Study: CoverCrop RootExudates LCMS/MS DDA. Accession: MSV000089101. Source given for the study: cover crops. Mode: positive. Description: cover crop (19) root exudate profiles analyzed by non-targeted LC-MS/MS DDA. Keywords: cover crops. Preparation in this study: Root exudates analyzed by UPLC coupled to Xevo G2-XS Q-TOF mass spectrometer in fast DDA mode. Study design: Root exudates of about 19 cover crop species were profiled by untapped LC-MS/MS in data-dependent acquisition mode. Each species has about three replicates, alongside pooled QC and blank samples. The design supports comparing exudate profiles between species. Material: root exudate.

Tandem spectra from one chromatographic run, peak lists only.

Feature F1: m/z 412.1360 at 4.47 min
84.0425; 2
100.1128; 2
114.0925; 7
114.0982; 2
120.0773; 2
130.0500; 8
135.0813; 2
149.0245; 47
150.0337; 5
189.0529; 6
207.0664; 100
208.0698; 11
217.0176; 3
265.1080; 79
266.1177; 10
313.0566; 10
330.0984; 6
330.1311; 2

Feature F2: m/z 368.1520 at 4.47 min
86.0638; 4
112.1149; 4
149.0241; 33
150.0235; 3
160.0413; 4
168.0874; 5
189.0578; 21
193.0500; 4
207.0663; 100
208.0717; 9
226.0931; 4
240.1093; 3
265.1084; 34
268.1014; 13
286.1075; 94
287.1068; 9
287.1198; 7
311.1071; 7

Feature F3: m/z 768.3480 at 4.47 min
86.1083; 1
480.3706; 1
496.2549; 1
514.2428; 2
634.3221; 1
636.3038; 12
636.3261; 10
637.2990; 1
637.3199; 5
647.2676; 1
724.3638; 1
724.5502; 3
725.5541; 3
746.2698; 1
752.2946; 1
759.3821; 1
760.2990; 1
768.3552; 100

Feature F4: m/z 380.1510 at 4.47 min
98.0715; 100
99.0672; 2
149.0239; 38
150.0305; 3
189.0517; 6
189.0620; 6
207.0663; 96
208.0689; 8
215.1003; 3
234.0778; 3
241.0896; 5
265.1080; 56
266.1120; 5
276.1107; 2
298.1082; 5
299.1026; 2
299.1696; 2
363.1763; 3

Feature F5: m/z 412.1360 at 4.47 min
84.0441; 4
114.0920; 5
120.0810; 5
130.0496; 11
149.0245; 43
150.0238; 3
159.0184; 2
189.0576; 12
207.0658; 100
208.0646; 3
208.0749; 6
244.1221; 2
265.1078; 84
266.1133; 12
313.0540; 11
330.1042; 4
330.1337; 4
395.2229; 3

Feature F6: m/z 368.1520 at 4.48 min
86.0587; 3
112.1100; 3
121.0280; 3
149.0244; 37
149.0339; 6
150.0296; 4
168.0813; 6
189.0555; 18
207.0663; 82
208.0738; 6
240.1008; 5
265.1066; 38
266.1066; 3
268.0935; 4
268.1096; 3
286.1081; 100
287.1149; 11
311.1044; 4

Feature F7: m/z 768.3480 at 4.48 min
231.0930; 3
331.1252; 3
397.2249; 2
425.2032; 2
511.2625; 3
575.7751; 2
605.1346; 3
636.2902; 4
636.3143; 22
637.3237; 5
651.3750; 2
723.4048; 2
724.5278; 8
724.5602; 3
725.5348; 5
726.8115; 2
750.3459; 3
768.3552; 100

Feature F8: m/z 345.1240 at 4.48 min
126.0559; 20
144.0657; 4
208.1342; 20
226.1484; 4
229.0693; 100
230.0701; 6
310.2036; 10
328.2122; 14

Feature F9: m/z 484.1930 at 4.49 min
109.0318; 4
110.0720; 5
143.0337; 25
149.0252; 25
207.0653; 62
208.0666; 6
224.1424; 22
229.0719; 7
263.0548; 4
264.0683; 5
265.0863; 4
265.1067; 100
266.1154; 12
316.1225; 4
385.1131; 6
402.1290; 4
453.2520; 5
468.2729; 5

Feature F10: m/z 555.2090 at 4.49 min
114.0714; 8
149.0231; 18
156.0817; 7
169.1054; 8
204.1460; 9
207.0644; 80
208.0761; 17
215.1137; 100
227.1051; 7
265.1060; 13
265.1223; 11
330.0102; 8
332.2029; 8
380.2560; 7
445.2164; 9
483.2261; 8
537.2234; 8
537.2755; 6

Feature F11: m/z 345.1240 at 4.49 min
109.0301; 3
112.1125; 3
126.0556; 30
144.0710; 4
208.1350; 29
226.1448; 3
229.0686; 100
230.0729; 7
244.1543; 5
264.1583; 2
310.1960; 3
310.2087; 3
328.2124; 17

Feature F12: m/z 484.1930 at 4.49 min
112.1161; 10
115.0468; 5
143.0336; 35
149.0220; 12
149.0305; 13
156.0747; 5
193.0511; 5
207.0667; 78
224.1404; 7
260.1226; 8
265.1094; 100
266.1136; 15
291.1975; 5
316.1507; 6
348.2268; 11
379.1548; 5
381.1200; 12
384.2582; 6

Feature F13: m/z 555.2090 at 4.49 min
110.0706; 9
120.0793; 14
149.0175; 12
149.0247; 34
207.0667; 53
215.1152; 100
215.1301; 16
221.0914; 12
260.1832; 11
265.1069; 24
266.1620; 12
310.1677; 8
418.1878; 13
439.1910; 10
501.2144; 9
537.2275; 9
537.2737; 9
538.2020; 12

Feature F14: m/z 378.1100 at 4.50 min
107.0494; 6
135.0805; 28
195.0495; 4
223.0746; 3
224.0804; 4
224.0900; 2
241.0860; 100
242.0390; 5
242.0900; 12
255.1034; 3
256.1097; 38
257.0620; 14
257.0720; 4
257.1123; 4
258.0661; 3

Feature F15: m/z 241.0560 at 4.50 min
120.0837; 5
141.0674; 5
152.0658; 4
153.0671; 5
169.0683; 4
170.0700; 10
180.0823; 4
181.0661; 22
197.0576; 7
197.0681; 5
198.0683; 74
198.0808; 10
199.0717; 14
209.0603; 8
210.0657; 4
226.0636; 100
227.0692; 13
227.1302; 4

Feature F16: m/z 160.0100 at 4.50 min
77.0399; 87
79.0542; 20
91.0555; 28
102.0343; 16
103.0589; 56
104.0262; 24
104.0398; 15
105.0363; 35
105.0706; 33
107.0518; 27
114.0468; 20
115.0531; 43
130.0756; 15
131.0494; 100
132.0581; 44
133.0286; 19
145.0677; 31
145.0891; 15

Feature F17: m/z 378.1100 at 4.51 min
107.0504; 6
135.0809; 28
149.0239; 3
161.1013; 5
195.0471; 5
207.0657; 3
223.0775; 3
224.0818; 6
238.1019; 3
241.0864; 100
242.0413; 4
242.0903; 11
256.1103; 38
257.0638; 14
257.1156; 7

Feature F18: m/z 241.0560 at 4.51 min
77.0407; 5
91.0559; 5
129.0751; 10
152.0652; 10
154.0700; 4
157.0884; 4
169.0631; 11
170.0685; 7
181.0646; 16
182.0762; 5
195.0851; 4
197.0629; 7
198.0672; 69
198.1012; 5
199.0694; 6
226.0637; 100
227.0658; 19
227.0767; 5

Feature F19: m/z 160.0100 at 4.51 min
77.0398; 100
91.0541; 15
91.0618; 16
102.0353; 16
103.0570; 20
105.0341; 47
105.0679; 26
107.0480; 15
115.0522; 42
115.0600; 26
130.0642; 18
131.0493; 60
132.0563; 15
132.0849; 22
133.0294; 24
143.0493; 18
146.0740; 19
146.0825; 17

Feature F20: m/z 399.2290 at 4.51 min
89.0621; 71
112.1118; 63
116.0712; 37
133.0852; 51
149.0280; 53
160.0390; 47
175.1192; 37
182.0786; 34
193.0526; 42
194.1093; 62
215.0494; 45
240.0801; 48
266.1025; 32
300.0829; 36
300.1201; 40
363.2262; 34
382.2302; 53
399.2333; 100

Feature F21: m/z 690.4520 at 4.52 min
87.0448; 2
89.0609; 5
100.1126; 100
101.1181; 3
120.0779; 2
133.0864; 24
177.1076; 7
177.1167; 6
221.1359; 3
265.1674; 3
309.1945; 2
351.0770; 7
430.4395; 2
572.9131; 2
575.1473; 3
591.3564; 21
592.3627; 5
673.2609; 4

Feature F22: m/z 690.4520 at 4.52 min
83.0858; 4
89.0598; 3
100.1128; 100
133.0871; 21
177.1086; 8
177.1210; 5
221.1395; 6
265.1591; 3
265.1707; 3
309.1947; 3
351.0693; 2
351.0836; 3
441.2584; 2
575.1697; 2
591.3453; 9
591.3683; 17
592.3658; 7

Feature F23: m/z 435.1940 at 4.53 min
129.0721; 77
135.0849; 21
149.0235; 48
149.0325; 21
183.0871; 21
207.0622; 30
227.0750; 28
241.0762; 20
241.0858; 27
241.0966; 33
249.1380; 31
255.0615; 73
255.0741; 61
256.0634; 20
256.1128; 33
337.1969; 24
354.0944; 30
377.2183; 100

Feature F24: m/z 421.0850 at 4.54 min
112.1137; 4
149.0258; 20
149.0341; 7
207.0646; 12
215.0538; 42
215.0983; 5
247.0627; 10
249.1251; 4
273.0961; 18
303.1936; 4
305.1021; 100
306.1024; 5
325.0814; 4
331.1150; 21
331.1314; 6
363.0686; 15
363.0827; 13
404.1594; 8

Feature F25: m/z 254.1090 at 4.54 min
80.0560; 10
83.0878; 10
98.0627; 19
110.0611; 15
111.0450; 33
112.0365; 10
112.0466; 14
126.0512; 17
126.0596; 26
128.0612; 13
129.0723; 11
136.0375; 46
137.0273; 17
154.0513; 100
166.1274; 11
172.0582; 17
180.0834; 9
226.0907; 13

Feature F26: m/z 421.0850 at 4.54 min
149.0244; 18
157.0477; 3
198.0921; 4
207.0641; 10
215.0519; 22
215.0916; 4
241.2684; 6
247.0573; 14
273.0970; 12
273.1110; 7
274.0981; 5
305.1021; 100
306.1010; 9
306.1245; 8
322.1089; 5
331.1161; 7
363.0726; 26
403.1040; 5

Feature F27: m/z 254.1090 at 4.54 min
83.0553; 15
84.0470; 12
98.0596; 16
108.0452; 26
110.0602; 28
111.0433; 26
112.0404; 20
112.0482; 15
126.0525; 11
128.0660; 12
129.0666; 13
136.0395; 65
137.0265; 37
154.0491; 100
172.0628; 16
180.0868; 13
210.1288; 16
239.1346; 21

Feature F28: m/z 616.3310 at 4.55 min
100.1145; 40
100.1200; 48
160.0755; 42
177.0978; 37
195.1209; 59
207.0655; 100
265.1058; 68
266.1128; 42
299.1504; 36
303.6678; 41
314.1363; 38
389.1287; 34
402.2158; 37
493.7520; 37
496.1284; 44
523.4035; 36
599.3626; 68
600.2027; 36

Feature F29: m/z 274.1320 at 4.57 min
70.0298; 3
83.0867; 14
88.0394; 3
98.0241; 100
99.0294; 2
100.0401; 3
116.0340; 14
121.0288; 10
128.0703; 4
152.1129; 3
156.0654; 5
159.0818; 6
161.0985; 4
170.1187; 7
180.1038; 4
187.0738; 9
229.0932; 3
260.0673; 5

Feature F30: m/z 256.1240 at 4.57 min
55.0541; 5
70.0286; 9
80.0101; 4
80.0173; 5
81.0697; 4
83.0867; 13
87.0415; 5
98.0238; 100
98.1002; 4
99.0105; 5
111.0434; 8
111.0534; 3
116.0381; 18
128.0700; 5
139.0443; 4
157.0525; 5
170.1178; 8
211.0619; 4

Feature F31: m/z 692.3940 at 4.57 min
89.0594; 25
99.0445; 8
111.0441; 7
133.0877; 66
155.0708; 24
173.0813; 6
177.1148; 27
199.0968; 9
217.1110; 7
261.1371; 7
265.1685; 7
287.1502; 10
349.1841; 7
393.2162; 11
631.3602; 8
675.3809; 100
676.3834; 33
692.3957; 9

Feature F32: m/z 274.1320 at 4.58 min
70.0320; 2
83.0867; 16
88.0382; 4
98.0241; 100
100.0432; 3
116.0347; 14
121.0287; 6
128.0715; 4
145.0647; 2
152.1069; 2
156.0664; 4
159.0801; 4
161.0985; 4
170.1187; 7
173.0965; 3
183.0816; 3
187.0759; 10
260.0697; 4

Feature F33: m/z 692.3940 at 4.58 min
89.0605; 18
99.0441; 11
99.0528; 8
133.0864; 70
155.0722; 17
173.0816; 8
177.1125; 23
199.0972; 10
221.1410; 10
239.1530; 8
243.1228; 9
261.1327; 11
287.1502; 10
305.1652; 14
331.1724; 8
349.1867; 8
675.3804; 100
676.3815; 24

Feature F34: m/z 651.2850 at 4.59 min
120.0792; 24
120.0862; 13
133.0891; 6
146.0617; 23
192.1392; 27
193.1401; 4
220.1345; 56
251.1040; 100
252.1069; 7
312.1121; 17
358.2454; 7
365.1838; 4
470.2278; 16
471.2385; 8
520.2919; 27
536.1871; 7
576.1429; 11
651.2922; 11

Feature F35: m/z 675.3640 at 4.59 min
87.0443; 20
89.0593; 40
89.0657; 22
99.0447; 36
133.0848; 100
133.0914; 86
134.0926; 11
155.0752; 46
173.0802; 12
175.0936; 13
177.1109; 30
177.1208; 14
207.0755; 16
239.1488; 16
262.1949; 16
287.1534; 18
303.2275; 11
675.3736; 50

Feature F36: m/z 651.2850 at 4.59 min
120.0808; 49
139.1165; 7
146.0609; 24
192.1398; 49
207.0658; 8
220.1352; 61
251.1036; 100
252.1089; 10
312.1167; 25
358.2355; 10
379.0334; 13
470.2239; 22
470.2462; 11
478.1461; 7
520.2934; 44
536.1854; 15
576.1389; 24
651.2866; 26

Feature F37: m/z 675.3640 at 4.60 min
89.0562; 16
89.0629; 11
99.0432; 30
111.0447; 23
133.0855; 100
133.0955; 18
134.0912; 13
155.0696; 31
155.0758; 12
157.0517; 15
177.1162; 36
249.1677; 11
265.1184; 13
305.1738; 10
365.1696; 11
581.1666; 12
624.8401; 10
675.3571; 43

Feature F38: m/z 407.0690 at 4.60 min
149.0229; 11
149.0327; 4
171.0420; 10
172.0490; 2
187.1128; 3
193.0502; 71
194.0551; 5
215.0321; 100
216.0377; 8
291.0828; 3
291.0979; 3
303.0562; 3
326.1052; 3
390.2527; 3

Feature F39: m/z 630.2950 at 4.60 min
172.1337; 64
232.1512; 10
265.1097; 10
340.1750; 10
358.1894; 84
359.1929; 11
376.1996; 100
377.1952; 13
382.1810; 13
418.2231; 9
454.2095; 12
455.2168; 12
472.2177; 25
490.2286; 23
491.2401; 10
498.2718; 47
499.2712; 18
508.2424; 74

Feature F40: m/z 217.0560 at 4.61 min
107.0533; 30
128.0608; 65
128.0711; 18
129.0685; 17
132.0583; 22
133.0647; 21
133.1030; 17
136.1144; 35
143.0901; 21
146.0730; 32
147.0792; 20
152.0623; 37
160.0544; 19
161.0602; 24
161.0971; 53
171.0817; 100
174.0684; 21
189.0900; 17

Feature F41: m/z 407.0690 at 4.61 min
149.0240; 13
149.0317; 3
171.0452; 12
193.0502; 69
194.0517; 4
207.0615; 2
207.0697; 2
215.0322; 100
216.0359; 5
251.0946; 2
261.1303; 3
326.1015; 3

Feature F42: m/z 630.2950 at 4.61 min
172.1358; 49
207.0687; 38
214.1505; 29
232.1526; 21
265.1049; 31
298.1682; 19
340.1757; 41
358.1843; 80
358.2003; 21
376.1961; 56
377.1991; 23
418.2156; 17
472.2243; 53
490.2310; 44
491.2460; 25
498.2793; 59
499.2784; 23
508.2417; 100

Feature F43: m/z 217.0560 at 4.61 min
107.0496; 26
107.0580; 31
128.0623; 75
129.0684; 24
132.0590; 23
133.0691; 45
135.0550; 55
136.1090; 29
136.1171; 31
145.0701; 25
146.0708; 36
157.0685; 39
160.0521; 30
161.0599; 27
161.0929; 50
161.1037; 41
171.0815; 100
174.0678; 24

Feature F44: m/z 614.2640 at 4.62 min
156.1069; 10
160.0761; 8
207.0662; 8
216.1215; 30
262.1240; 8
265.1079; 29
265.1194; 13
312.1480; 13
324.1478; 27
342.1569; 100
343.1632; 14
360.1681; 64
438.1768; 40
461.8782; 8
482.2386; 75
483.2491; 13
492.2116; 17
597.2630; 7

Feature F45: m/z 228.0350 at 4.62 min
77.0380; 14
77.0434; 12
105.0327; 100
119.0669; 13
127.0587; 12
129.0666; 29
134.0998; 9
146.0930; 12
154.0694; 14
168.0870; 36
168.1822; 9
182.0629; 82
182.1003; 23
184.0738; 14
186.1191; 12
187.0696; 10
213.1194; 12
226.0506; 10

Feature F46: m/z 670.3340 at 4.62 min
120.0794; 32
146.0606; 26
211.1411; 18
211.1515; 16
215.1159; 51
239.1418; 36
251.1048; 100
252.1066; 20
265.1067; 8
272.2380; 7
384.2007; 17
472.2448; 6
489.2345; 43
489.2597; 14
490.2429; 20
559.5878; 9
626.3526; 13
627.3532; 6

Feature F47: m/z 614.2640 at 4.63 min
105.0402; 10
156.1014; 17
160.0747; 22
198.1217; 15
207.0673; 25
216.1240; 26
265.1056; 31
265.1153; 14
312.1548; 11
324.1422; 22
342.1561; 69
360.1668; 100
438.1815; 34
439.1933; 10
482.2378; 57
483.2391; 13
492.2189; 23
596.2766; 11

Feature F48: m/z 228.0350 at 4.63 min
77.0381; 26
91.0544; 33
105.0358; 100
105.0452; 26
110.1030; 27
122.0310; 38
146.0968; 46
147.0970; 50
165.0697; 34
168.0792; 70
169.0945; 29
172.0888; 37
182.0565; 33
182.0675; 33
182.1006; 28
183.0752; 28
184.0766; 84
213.0838; 27

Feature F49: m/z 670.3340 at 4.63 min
120.0828; 45
146.0590; 30
211.1400; 18
215.1107; 16
215.1233; 12
233.0939; 11
239.1416; 62
251.1034; 100
252.1031; 12
265.1183; 18
265.1313; 12
322.1371; 9
384.1977; 11
489.2412; 43
490.2450; 33
490.2686; 11
626.3555; 30
649.3969; 10

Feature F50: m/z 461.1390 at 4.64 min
113.0215; 9
130.0575; 12
149.0222; 14
157.0492; 8
171.0701; 11
179.0313; 43
179.0397; 11
193.0475; 13
207.0685; 17
210.1525; 11
212.1269; 15
215.0474; 9
229.0695; 100
230.0818; 12
269.0995; 84
270.1023; 10
287.1122; 22
357.1167; 62

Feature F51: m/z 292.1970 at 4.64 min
91.0547; 100
104.1103; 11
118.0666; 14
120.0786; 16
122.0584; 10
165.1036; 38
178.0944; 12
192.0647; 13
193.1418; 10
200.1633; 15
200.1732; 11
210.1321; 12
210.1585; 10
211.1098; 36
211.1215; 11
211.1445; 22
248.1116; 10
274.1820; 10

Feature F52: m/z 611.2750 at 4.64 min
96.0588; 3
177.0988; 6
207.0681; 3
211.1321; 2
261.9902; 3
265.1083; 5
286.1727; 3
286.1869; 4
329.1820; 4
387.2257; 100
388.2305; 14
565.2355; 3
594.2388; 2
594.2835; 3

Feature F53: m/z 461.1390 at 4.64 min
113.0239; 4
130.0506; 4
157.0509; 5
171.0674; 23
179.0321; 33
193.0530; 7
207.0659; 10
212.1291; 9
215.0582; 8
229.0691; 100
255.0876; 9
269.1020; 66
270.1060; 11
287.1100; 15
299.0575; 6
357.1168; 51
358.1209; 12
372.1991; 5

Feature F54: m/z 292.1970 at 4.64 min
81.0451; 14
91.0560; 100
104.1104; 18
109.1037; 21
118.0675; 25
127.0606; 18
131.0853; 14
149.0250; 21
150.0584; 18
165.1053; 73
176.1464; 18
192.1086; 17
200.1682; 17
210.1147; 22
210.1331; 17
211.1094; 38
211.1474; 23
220.1064; 16

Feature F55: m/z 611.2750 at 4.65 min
177.0981; 4
184.0726; 2
207.0672; 4
211.1322; 2
220.9577; 2
261.9963; 9
265.1078; 3
286.1810; 4
387.2252; 100
388.2291; 9
388.2456; 5
594.1923; 2

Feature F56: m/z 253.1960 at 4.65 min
83.0858; 12
95.0847; 5
112.1131; 100
126.0586; 9
133.0747; 5
134.0602; 7
142.1211; 37
142.1300; 11
143.1198; 5
150.0969; 5
151.0400; 7
154.0510; 8
154.0661; 5
154.1220; 5
154.1320; 7
190.1252; 10
207.1558; 7
208.1311; 6

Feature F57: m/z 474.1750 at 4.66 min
91.0594; 9
120.0818; 12
136.0772; 26
145.0664; 8
165.0563; 36
174.0856; 7
182.0834; 19
215.1127; 10
215.1208; 8
220.1135; 8
222.1331; 9
224.1083; 15
265.1343; 100
266.1365; 14
270.1136; 91
271.1211; 15
293.1311; 20
417.1135; 14

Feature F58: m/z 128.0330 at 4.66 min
62.0168; 2
76.0312; 4
77.0392; 5
78.0474; 21
86.0175; 2
102.0471; 100
103.0494; 5
126.0445; 12
126.0518; 3

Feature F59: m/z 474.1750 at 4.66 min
91.0553; 19
114.0666; 11
118.0628; 8
118.0702; 10
120.0828; 11
136.0757; 37
149.0212; 8
165.0536; 17
182.0832; 26
207.0650; 11
215.1151; 13
224.1084; 25
237.1394; 7
265.1346; 100
266.1389; 13
270.1145; 92
293.1271; 32
417.1221; 11

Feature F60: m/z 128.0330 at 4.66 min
76.0344; 4
77.0418; 6
78.0489; 11
101.0411; 2
102.0468; 100
103.0486; 2
103.0538; 5
126.0480; 18

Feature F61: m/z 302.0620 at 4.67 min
77.0426; 8
91.0563; 8
93.9886; 100
115.0077; 17
123.0102; 71
132.0156; 47
147.0096; 8
148.0927; 10
149.0229; 16
160.9848; 8
160.9917; 18
161.0344; 36
161.0421; 8
202.9941; 9
204.9821; 58
220.1341; 68
221.1340; 9
270.1804; 15

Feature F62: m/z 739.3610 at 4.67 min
146.0601; 2
266.1797; 2
411.2268; 3
558.3438; 3
559.3553; 3
721.3560; 100
722.3599; 39
723.3643; 3
739.3624; 15

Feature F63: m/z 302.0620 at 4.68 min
93.9888; 49
104.1077; 12
123.0095; 52
132.0145; 63
143.0906; 9
149.0260; 20
155.1107; 8
160.9905; 9
161.0376; 17
200.1397; 10
202.1193; 9
203.0002; 9
204.9805; 53
204.9928; 10
220.1329; 100
221.1342; 11
256.1075; 9
267.1222; 8

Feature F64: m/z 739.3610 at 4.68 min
146.0623; 6
292.1680; 4
411.2279; 5
473.2366; 7
473.2570; 3
474.2395; 3
474.2589; 3
558.3412; 6
559.3522; 15
721.3588; 100
722.3598; 39
739.3701; 10

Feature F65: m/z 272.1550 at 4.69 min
70.0303; 23
74.0244; 38
81.0729; 6
83.0860; 11
88.0399; 100
109.1003; 21
109.1083; 5
116.0336; 36
134.0396; 7
134.0466; 8
144.1001; 40
144.1071; 30
153.0689; 9
156.1022; 12
191.0836; 6
192.0558; 10
226.1609; 10
226.1781; 7

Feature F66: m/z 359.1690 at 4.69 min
144.0766; 30
144.0834; 74
146.0608; 31
168.0877; 22
180.0815; 100
183.0432; 20
196.0745; 20
209.0564; 19
237.0579; 19
255.0648; 36
278.1535; 37
278.1764; 17
282.1477; 34
286.1788; 22
286.1942; 23
324.1525; 18
324.1699; 34
342.1871; 25

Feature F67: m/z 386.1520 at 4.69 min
70.0682; 2
114.0929; 4
116.0773; 2
117.0676; 2
149.0255; 3
179.0307; 3
179.0385; 2
180.0318; 4
189.0983; 2
197.0425; 2
215.0525; 8
215.0623; 2
273.0956; 100
274.1024; 11
304.1579; 5
305.1690; 4
328.1434; 2
368.1817; 2

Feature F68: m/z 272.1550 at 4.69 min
70.0299; 8
74.0244; 23
83.0835; 8
83.0912; 8
88.0400; 100
93.9909; 11
109.1011; 17
109.1068; 8
116.0307; 18
116.0368; 37
128.0666; 10
130.0863; 7
134.0471; 18
144.1022; 55
156.1023; 9
191.0844; 6
191.1196; 8
226.1656; 8

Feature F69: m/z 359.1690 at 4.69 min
130.0662; 27
137.0856; 21
144.0842; 100
146.0601; 67
149.0247; 26
169.0721; 21
180.0828; 43
181.0669; 29
183.0479; 33
196.0776; 22
209.0591; 48
227.0682; 22
255.0746; 33
260.1308; 29
277.1526; 56
282.1624; 23
324.1644; 24
342.1732; 23

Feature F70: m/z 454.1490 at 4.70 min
73.0302; 10
89.0612; 5
110.0584; 5
149.0248; 100
150.0287; 8
156.0673; 17
172.1094; 38
186.0561; 52
187.0573; 6
196.1354; 6
200.0924; 33
214.0528; 18
214.1488; 9
232.0639; 8
241.1927; 33
258.0791; 12
293.1411; 12
372.1108; 5

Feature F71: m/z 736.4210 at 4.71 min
89.0602; 17
99.0440; 9
131.0720; 6
133.0867; 61
155.0665; 10
155.0735; 14
177.1076; 15
177.1154; 10
261.1368; 7
287.1541; 5
305.1621; 5
311.1433; 5
393.2108; 6
437.2404; 6
604.2667; 5
719.4087; 100
720.4122; 58
736.4305; 41

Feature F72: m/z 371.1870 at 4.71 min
72.0817; 16
84.0813; 13
91.0516; 6
91.0576; 8
105.0702; 9
118.0636; 27
118.0696; 9
120.0811; 7
130.0880; 14
133.1060; 8
135.0674; 11
136.0771; 12
146.0610; 100
147.0489; 7
147.1120; 7
180.1425; 7
222.1887; 11
292.1690; 6

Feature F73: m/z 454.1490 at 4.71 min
73.0273; 10
149.0246; 100
150.0279; 6
156.0658; 23
172.1080; 14
186.0554; 49
186.0635; 16
187.0564; 6
200.0939; 37
207.0671; 5
214.0515; 20
214.0608; 8
241.1907; 12
258.0781; 8
265.1041; 6
293.1376; 15
372.1144; 7
372.1602; 4

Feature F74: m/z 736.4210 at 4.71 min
89.0598; 19
99.0472; 5
133.0867; 51
155.0711; 16
173.0891; 5
177.1128; 23
199.0971; 5
221.1359; 5
221.1455; 5
243.1261; 9
261.1338; 7
265.1671; 5
287.1483; 5
305.1615; 7
349.1854; 7
437.2471; 6
719.4059; 100
720.4106; 44
